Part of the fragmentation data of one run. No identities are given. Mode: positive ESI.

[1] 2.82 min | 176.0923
m/z,intensità
84.9600,999
90.9770,93
102.9705,195
107.9671,432
120.9811,46
125.9866,110
130.0171,72
143.9975,71
176.0923,370

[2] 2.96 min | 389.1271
m/z,intensità
80.9480,117
82.9451,51
128.9539,174
190.9246,999
192.9400,64
226.9156,198
236.8974,72
238.9130,60
244.9271,52
266.9087,139
270.9052,128
272.9092,51
290.9196,65
294.9051,66

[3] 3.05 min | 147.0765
m/z,intensità
84.9599,206
86.9930,229
105.0037,528
105.0203,244
114.9236,246
114.9556,125
115.0049,135
119.0194,348
129.0212,158
132.9663,999
132.9991,173
133.0156,387
133.0353,163
147.0785,230

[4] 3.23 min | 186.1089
m/z,intensità
57.0700,30
126.0554,32
140.0560,85
158.0666,999
168.0511,254
168.1025,31
176.0773,319
186.1127,404

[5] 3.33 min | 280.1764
m/z,intensità
57.0702,93
84.9599,79
149.0238,985
150.0271,999
158.9281,80
176.9389,103
189.9574,164
203.9736,82
204.9338,84
207.9680,84
221.9847,65
232.9288,61
233.9322,89
280.1763,110

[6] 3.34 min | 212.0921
m/z,intensità
71.0606,90
80.0497,121
95.0495,90
108.0446,185
122.0605,154
150.0919,119
152.0709,378
166.0861,169
168.0661,90
180.0661,582
188.9567,92
194.0455,88
194.0809,293
212.0909,999

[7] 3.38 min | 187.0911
m/z,intensità
56.9652,187
67.0542,36
84.9600,97
88.0218,130
109.1012,37
123.0913,31
125.0713,162
130.9333,61
151.0862,35
158.9282,823
159.0684,38
169.0967,134
172.9416,70
176.9388,999

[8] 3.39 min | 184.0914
m/z,intensità
84.9600,999
88.9528,37
101.9502,39
102.9706,180
120.9811,39
138.0665,43
156.0335,56
174.0441,54

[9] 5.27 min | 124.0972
m/z,intensità
56.0499,36
81.9633,999
84.0448,33
84.0811,70
84.9599,224
102.9705,44

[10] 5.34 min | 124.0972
m/z,intensità
81.9633,999
84.0810,70
84.9600,163
102.9705,35

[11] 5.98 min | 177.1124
m/z,intensità
86.9428,147
98.9843,123
100.9587,999
102.0920,41
102.9381,81
121.1012,40
130.9325,41
131.0859,84
144.9487,104
149.0240,599
158.9283,68
159.0449,100
159.0813,77
162.9589,139

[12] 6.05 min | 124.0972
m/z,intensità
81.9633,999
82.0403,30
84.0559,49
84.0811,99
84.9600,111

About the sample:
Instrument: Q Exactive
Preparation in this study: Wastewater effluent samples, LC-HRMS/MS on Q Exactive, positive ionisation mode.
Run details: method: positive mode LC-MS/MS Q Exactive; material: wastewater effluent
Data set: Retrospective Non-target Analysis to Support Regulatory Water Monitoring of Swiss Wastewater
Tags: wastewater, wastewater effluent
